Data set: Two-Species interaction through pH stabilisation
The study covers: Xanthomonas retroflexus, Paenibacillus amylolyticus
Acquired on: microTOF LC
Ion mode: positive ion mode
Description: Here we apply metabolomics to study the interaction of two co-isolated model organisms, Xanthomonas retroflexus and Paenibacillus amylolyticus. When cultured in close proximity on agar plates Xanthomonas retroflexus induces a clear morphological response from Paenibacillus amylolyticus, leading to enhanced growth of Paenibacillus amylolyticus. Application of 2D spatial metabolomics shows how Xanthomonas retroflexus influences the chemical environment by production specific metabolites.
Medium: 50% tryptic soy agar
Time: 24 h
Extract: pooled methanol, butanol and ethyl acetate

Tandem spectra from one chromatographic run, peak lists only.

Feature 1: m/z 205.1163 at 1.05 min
mass/charge,height
115.0755,27
117.0794,28
118.0866,100
130.0854,17
132.0999,22
142.0844,30
143.0909,66
144.0990,32
146.0784,54
170.0763,16

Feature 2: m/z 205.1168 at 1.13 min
mass/charge,height
115.0759,32
117.0804,25
118.0868,100
130.0853,16
132.0997,19
142.0842,28
143.0914,61
144.0983,32
146.0785,57
170.0769,16

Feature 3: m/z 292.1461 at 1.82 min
mass/charge,height
118.0856,20
132.0995,13
136.0952,13
142.0824,11
144.0994,36
146.0790,94
159.1101,11
170.0759,15
188.0864,100
189.0909,20

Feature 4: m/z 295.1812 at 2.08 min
mass/charge,height
91.0773,27
109.0869,5
118.0855,5
119.0699,39
120.0993,10
136.0954,100
137.1002,9

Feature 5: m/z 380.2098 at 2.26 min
mass/charge,height
183.1434,10
200.1663,14
213.1017,11
227.1251,14
255.1213,17
272.1465,100
273.1477,14
315.1880,51
375.1870,31
376.1874,8

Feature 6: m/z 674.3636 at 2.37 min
mass/charge,height
147.0954,8
233.1420,11
244.1430,100
245.1447,10
261.1368,7
268.1772,4
407.1975,4
504.2484,6

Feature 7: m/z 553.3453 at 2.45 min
mass/charge,height
147.0954,15
183.1654,14
211.1586,26
227.1162,5
244.1430,100
245.1445,12

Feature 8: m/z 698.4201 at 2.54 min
mass/charge,height
183.1656,36
211.1580,39
217.1321,62
268.1769,22
294.1917,21
312.2013,100
313.2036,12
318.1765,34
383.2356,15
528.3029,25

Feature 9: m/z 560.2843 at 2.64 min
mass/charge,height
120.1011,6
141.1208,16
169.1138,19
217.1459,11
245.1266,100
246.1290,14
298.1662,5
316.1754,7
392.1856,5

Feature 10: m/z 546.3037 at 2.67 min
mass/charge,height
116.0925,8
136.0946,9
143.1360,7
233.1419,100
234.1445,17
261.1360,55
262.1396,11
268.1744,6
279.1451,22
376.1951,7

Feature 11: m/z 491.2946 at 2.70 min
mass/charge,height
136.0954,37
183.1647,6
217.1486,6
229.1677,100
230.1703,17
235.1567,23
245.1409,27
246.1439,6
263.1503,6
279.1445,10

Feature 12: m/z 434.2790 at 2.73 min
mass/charge,height
129.1228,40
147.0952,27
216.1487,26
217.1463,15
227.1161,17
244.1417,100
254.1610,16
297.2014,21
315.2122,26
369.2544,16

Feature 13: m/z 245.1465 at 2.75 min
mass/charge,height
98.0813,12
103.0767,13
120.1014,63
121.1052,4
125.0886,4
153.0832,11
154.0913,100
155.0935,9
172.1264,15
217.1440,6

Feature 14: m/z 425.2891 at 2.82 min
mass/charge,height
116.0921,12
169.1501,64
183.1656,49
184.1679,7
197.1432,36
211.1583,100
212.1609,11
215.1523,13
310.2213,8
312.2023,8

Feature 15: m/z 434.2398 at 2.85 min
mass/charge,height
110.0937,94
120.1021,22
129.1227,97
176.1344,38
207.1644,26
226.1324,38
251.1602,30
263.1502,100
264.1536,21
337.1594,22

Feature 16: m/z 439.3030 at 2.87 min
mass/charge,height
98.0835,4
183.1655,15
211.1594,11
229.1689,100
230.1717,14
326.2166,73
327.2193,12

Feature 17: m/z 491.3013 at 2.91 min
mass/charge,height
136.0954,32
229.1691,100
230.1715,11
235.1569,17
245.1414,17

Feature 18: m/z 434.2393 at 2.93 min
mass/charge,height
110.0931,85
129.1222,78
166.0804,24
176.1340,35
226.1324,34
251.1620,23
263.1490,100
264.1514,24
337.1596,22
355.1683,25

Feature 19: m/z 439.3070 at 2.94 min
mass/charge,height
183.1642,34
211.1577,29
229.1676,100
230.1699,16
326.2149,74
327.2179,14

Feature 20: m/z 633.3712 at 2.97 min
mass/charge,height
183.1645,72
211.1583,100
242.1611,22
292.1383,73
293.1263,72
310.1499,69
324.2350,20
339.2096,69
452.2876,20
520.2769,38

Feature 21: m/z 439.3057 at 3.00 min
mass/charge,height
116.0920,5
183.1656,39
184.1678,4
211.1586,43
212.1628,5
229.1682,100
230.1702,17
326.2159,82
327.2182,13

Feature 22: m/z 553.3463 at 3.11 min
mass/charge,height
155.1338,5
200.1541,27
228.1461,6
229.1672,86
230.1695,12
326.2152,100
327.2179,19

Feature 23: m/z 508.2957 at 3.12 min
mass/charge,height
136.0941,48
155.1006,35
183.1644,38
217.1464,46
229.1673,100
230.1697,21
244.1777,51
252.1474,29
337.2310,54
365.2247,22

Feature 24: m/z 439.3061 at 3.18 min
mass/charge,height
116.0924,12
183.1656,78
184.1689,8
211.1590,100
212.1617,12
229.1677,27
230.1687,4
324.2348,7
326.2144,16

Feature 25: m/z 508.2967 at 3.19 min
mass/charge,height
136.0951,60
155.1002,23
183.1660,28
217.1470,39
229.1680,100
230.1707,27
244.1778,46
249.1703,24
252.1446,20
337.2299,54

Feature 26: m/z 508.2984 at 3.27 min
mass/charge,height
136.0952,59
155.0996,52
183.1645,49
217.1467,78
233.1413,27
244.1780,94
245.1475,26
252.1462,41
337.2314,100
365.2241,54

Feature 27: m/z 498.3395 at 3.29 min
mass/charge,height
127.1078,48
155.0997,100
183.1643,15
231.1838,10
240.1816,57
241.1849,11
268.1779,56
269.1776,9
339.2469,11
390.1882,15

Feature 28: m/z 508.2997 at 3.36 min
mass/charge,height
136.0951,37
155.1001,28
183.1650,28
217.1480,59
233.1410,25
244.1785,78
245.1472,22
252.1465,35
337.2308,100
365.2248,47

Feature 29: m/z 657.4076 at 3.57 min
mass/charge,height
171.1661,7
197.1456,5
199.1597,11
263.1501,50
264.1541,8
360.1984,100
361.2028,19

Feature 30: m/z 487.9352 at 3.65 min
mass/charge,height
116.0921,100
129.1224,65
136.0950,39
217.1470,58
226.1671,82
227.1186,65
240.1479,46
245.1391,52
371.2058,28
389.2110,29

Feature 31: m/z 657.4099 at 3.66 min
mass/charge,height
171.1670,6
199.1596,9
263.1500,52
264.1525,7
360.1982,100
361.2017,20

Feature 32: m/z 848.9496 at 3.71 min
mass/charge,height
244.1429,44
245.1393,7
323.1747,5
341.1904,100
342.1939,16
343.1910,5
346.1552,7
360.1945,6
474.2111,15
684.3555,12

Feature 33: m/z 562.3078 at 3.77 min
mass/charge,height
120.1020,24
129.1235,18
217.1471,18
226.1677,32
263.1505,100
264.1558,16
326.1803,17
373.2273,17
389.2242,15
536.2889,17

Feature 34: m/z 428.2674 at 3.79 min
mass/charge,height
169.1509,32
171.1307,36
197.1438,46
199.1240,54
263.1498,46
280.1773,21
296.2069,42
298.1871,100
369.2566,19
397.2496,55

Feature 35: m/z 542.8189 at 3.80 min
mass/charge,height
169.1506,18
197.1446,33
230.1275,29
263.1504,100
264.1531,19
296.2070,31
298.1898,11
331.1700,11
360.1980,62
361.2001,14

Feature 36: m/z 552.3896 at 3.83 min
mass/charge,height
183.1660,29
211.1588,58
212.1625,7
229.1687,100
230.1706,15
306.2270,5
324.2368,8

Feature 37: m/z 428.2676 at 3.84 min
mass/charge,height
169.1505,27
197.1434,41
199.1221,57
263.1515,47
280.1792,21
296.2065,33
298.1868,100
369.2540,20
397.2504,63
398.2525,21

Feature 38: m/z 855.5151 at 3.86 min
mass/charge,height
263.1506,26
296.2059,11
298.1869,26
360.1982,100
361.2028,24
369.2579,9
397.2507,35
398.2533,8
496.3170,24
497.3186,10

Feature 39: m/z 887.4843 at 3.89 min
mass/charge,height
155.1009,18
183.1650,23
233.1416,16
252.1474,22
261.1348,19
337.2316,66
365.2253,99
366.2287,21
480.2846,100
481.2861,22

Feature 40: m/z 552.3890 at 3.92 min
mass/charge,height
183.1649,25
184.1671,4
211.1589,53
212.1608,6
229.1681,100
230.1704,17
306.2274,5
324.2357,12
342.2474,5

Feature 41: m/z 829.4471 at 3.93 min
mass/charge,height
226.1327,25
244.1424,37
323.1837,9
341.1906,100
342.1928,16
395.2342,9
406.2149,9
434.2072,20
526.2719,10
673.3371,12

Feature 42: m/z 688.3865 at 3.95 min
mass/charge,height
116.0931,16
155.1007,15
169.1510,100
170.1552,19
197.1436,29
229.1683,14
338.1461,85
339.1454,19
409.2144,76
437.2080,55

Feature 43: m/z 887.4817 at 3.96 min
mass/charge,height
155.0994,19
183.1635,30
211.1599,20
261.1342,20
263.1475,18
337.2304,69
365.2246,99
480.2846,100
481.2856,27
887.4698,21

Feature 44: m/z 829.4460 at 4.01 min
mass/charge,height
226.1325,21
244.1413,36
245.1420,7
323.1828,8
341.1892,100
342.1927,15
395.2342,8
434.2053,20
526.2703,10
673.3340,10

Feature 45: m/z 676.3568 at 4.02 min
mass/charge,height
120.1025,11
217.1470,20
226.1675,31
229.1167,11
245.1390,12
263.1504,100
264.1543,17
326.1813,14
376.1762,20
389.2260,12

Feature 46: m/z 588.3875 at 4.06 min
mass/charge,height
120.1020,7
183.1646,30
211.1604,67
212.1577,6
217.1479,20
245.1418,26
263.1505,100
264.1547,14
324.2375,15
358.2188,8

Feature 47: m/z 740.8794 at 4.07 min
mass/charge,height
185.1074,17
209.1058,9
217.1484,42
226.1710,28
233.1115,21
245.1422,13
263.1508,100
264.1571,15
326.1854,9
389.2259,11

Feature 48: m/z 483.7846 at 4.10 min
mass/charge,height
169.1512,57
197.1444,61
263.1510,100
264.1521,19
296.2065,70
310.1502,29
360.1989,38
381.2208,23
395.2732,33
409.2141,31

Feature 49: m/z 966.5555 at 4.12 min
mass/charge,height
169.1509,4
263.1512,19
360.2005,100
361.2027,18
381.2204,8
409.2147,17
480.2859,5
508.2795,21
509.2832,4

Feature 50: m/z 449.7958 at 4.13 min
mass/charge,height
112.1091,12
169.1259,20
183.1662,12
197.1194,22
214.1443,34
311.1924,11
413.2354,30
430.2607,100
431.2619,22
441.2288,11

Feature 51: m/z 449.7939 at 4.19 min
mass/charge,height
112.1089,10
169.1244,24
183.1629,10
197.1182,22
214.1445,31
217.1471,12
311.1931,14
413.2343,28
430.2596,100
431.2618,27

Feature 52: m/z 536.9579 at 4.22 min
mass/charge,height
120.1011,21
129.1224,40
169.1508,26
217.1463,37
226.1677,43
240.1473,23
245.1408,29
263.1501,100
326.1787,18
389.2003,17

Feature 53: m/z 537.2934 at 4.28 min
mass/charge,height
120.1016,19
129.1224,36
169.1512,24
217.1479,31
226.1681,47
240.1457,21
245.1404,25
263.1513,100
264.1523,18
389.1996,26

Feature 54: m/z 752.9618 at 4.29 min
mass/charge,height
211.1593,7
263.1504,49
264.1538,8
308.2054,6
360.1987,100
361.2014,21
638.3524,4

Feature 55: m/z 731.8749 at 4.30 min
mass/charge,height
129.1228,7
169.1520,9
209.1059,8
217.1472,27
226.1671,26
245.1285,10
263.1502,100
264.1547,14
340.1455,13
409.2188,10

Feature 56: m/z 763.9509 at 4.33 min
mass/charge,height
183.1652,13
211.1585,13
263.1501,39
264.1519,7
308.2068,6
360.1979,100
361.2020,19
382.1783,5
707.3948,15
707.8970,14

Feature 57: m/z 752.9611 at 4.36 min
mass/charge,height
211.1585,5
263.1501,50
264.1535,7
308.2041,5
360.1987,100
361.2018,22
638.3502,4

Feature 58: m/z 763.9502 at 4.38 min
mass/charge,height
183.1654,10
211.1574,13
263.1507,42
264.1533,8
308.2083,8
360.1986,100
361.2010,22
707.3971,15
707.8972,10
708.3958,6

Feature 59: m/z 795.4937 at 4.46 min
mass/charge,height
169.1501,51
199.1221,55
209.1057,60
211.1585,70
227.1163,57
231.1822,98
280.1756,100
326.1794,58
393.2536,67
441.3104,60

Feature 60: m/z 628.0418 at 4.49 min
mass/charge,height
136.0956,88
169.1505,40
181.1121,47
197.1420,23
231.1826,46
258.1133,19
275.1156,23
292.1383,100
293.1420,16
421.1765,42

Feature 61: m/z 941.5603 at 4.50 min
mass/charge,height
136.0943,37
169.1503,18
181.1129,27
211.1585,19
231.1825,21
292.1390,100
293.1403,18
421.1767,81
422.1786,20
441.3120,33

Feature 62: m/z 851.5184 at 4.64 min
mass/charge,height
169.1512,44
183.1661,20
211.1597,35
231.1847,49
338.1443,56
409.2150,61
437.2084,100
438.2103,19
441.3133,32
550.2901,29

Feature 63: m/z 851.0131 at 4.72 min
mass/charge,height
169.1501,55
183.1659,21
211.1591,34
231.1835,52
338.1425,58
409.2146,58
437.2070,100
438.2094,21
441.3091,35
550.2871,29

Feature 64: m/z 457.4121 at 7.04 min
mass/charge,height
112.0978,7
116.0924,26
117.0953,8
158.0973,29
282.2874,7
334.3094,8
380.3227,65
381.3271,18
398.3305,100
399.3337,24

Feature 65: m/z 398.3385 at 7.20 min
mass/charge,height
138.1482,8
144.0829,8
166.1390,5
184.1481,44
185.1521,5
212.1412,10
352.3281,100
353.3315,26
398.3332,13

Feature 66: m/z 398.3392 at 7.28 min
mass/charge,height
138.1482,10
166.1393,5
184.1482,20
212.1426,5
352.3285,100
353.3314,25

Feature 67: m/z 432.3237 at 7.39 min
mass/charge,height
172.1282,19
200.1227,13
218.1305,42
219.1349,5
246.1234,12
386.3102,100
387.3124,29

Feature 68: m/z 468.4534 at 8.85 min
mass/charge,height
102.1128,7
311.3039,70
312.3064,16
328.3294,14
368.3579,100
369.3616,29

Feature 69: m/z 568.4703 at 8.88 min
mass/charge,height
102.1154,8
123.1371,5
311.3059,39
312.3120,8
368.3598,100
369.3650,22
568.4650,6

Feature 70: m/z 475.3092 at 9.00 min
mass/charge,height
251.0579,96
252.0615,15
307.1178,100
308.1212,20
363.1778,62
364.1813,15

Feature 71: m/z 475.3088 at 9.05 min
mass/charge,height
147.1343,4
251.0587,93
252.0611,18
307.1184,100
308.1219,18
363.1786,68
364.1824,18

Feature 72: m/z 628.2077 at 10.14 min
mass/charge,height
223.0764,56
225.0560,36
267.0088,17
281.0616,18
285.0190,49
299.0702,57
355.0748,100
356.0751,33
357.0738,18
359.0331,25

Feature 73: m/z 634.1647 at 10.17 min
mass/charge,height
223.0752,42
283.0598,27
285.0187,37
287.0162,33
300.0720,29
301.0663,74
355.0755,43
356.0771,44
357.0707,100
358.0757,71

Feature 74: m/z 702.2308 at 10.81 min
mass/charge,height
223.0779,32
225.0572,24
281.0605,26
285.0199,35
299.0700,39
355.0751,100
356.0771,33
357.0766,18
359.0335,44
360.0363,16

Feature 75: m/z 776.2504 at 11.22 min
mass/charge,height
223.0777,28
281.0612,15
285.0211,22
299.0714,38
355.0763,100
356.0766,30
357.0738,17
359.0349,40
371.1063,13
429.0941,14

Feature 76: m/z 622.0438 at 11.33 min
mass/charge,height
227.2129,33
415.9717,30
477.9886,65
537.3073,40
540.0079,100
558.0119,45

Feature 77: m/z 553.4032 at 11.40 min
mass/charge,height
263.2090,7
312.1802,4
313.1893,100
314.1932,23
315.1877,5

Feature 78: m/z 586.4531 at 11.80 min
mass/charge,height
306.1296,5
362.1944,9
418.2538,27
419.2588,8
474.3170,100
475.3208,26
530.3777,25
531.3793,8

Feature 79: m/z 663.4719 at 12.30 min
mass/charge,height
383.1457,18
384.1461,5
439.2047,52
440.2109,11
495.2650,100
496.2690,30
497.2739,6
551.3250,56
552.3290,20
607.3871,18

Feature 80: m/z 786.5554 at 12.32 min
mass/charge,height
123.1127,20
124.1069,100
125.1053,13
439.2003,13
495.2652,33
496.2684,10
551.3259,32
552.3304,14
607.3884,28
608.3948,14

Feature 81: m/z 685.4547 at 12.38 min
mass/charge,height
496.2697,100
497.2760,97
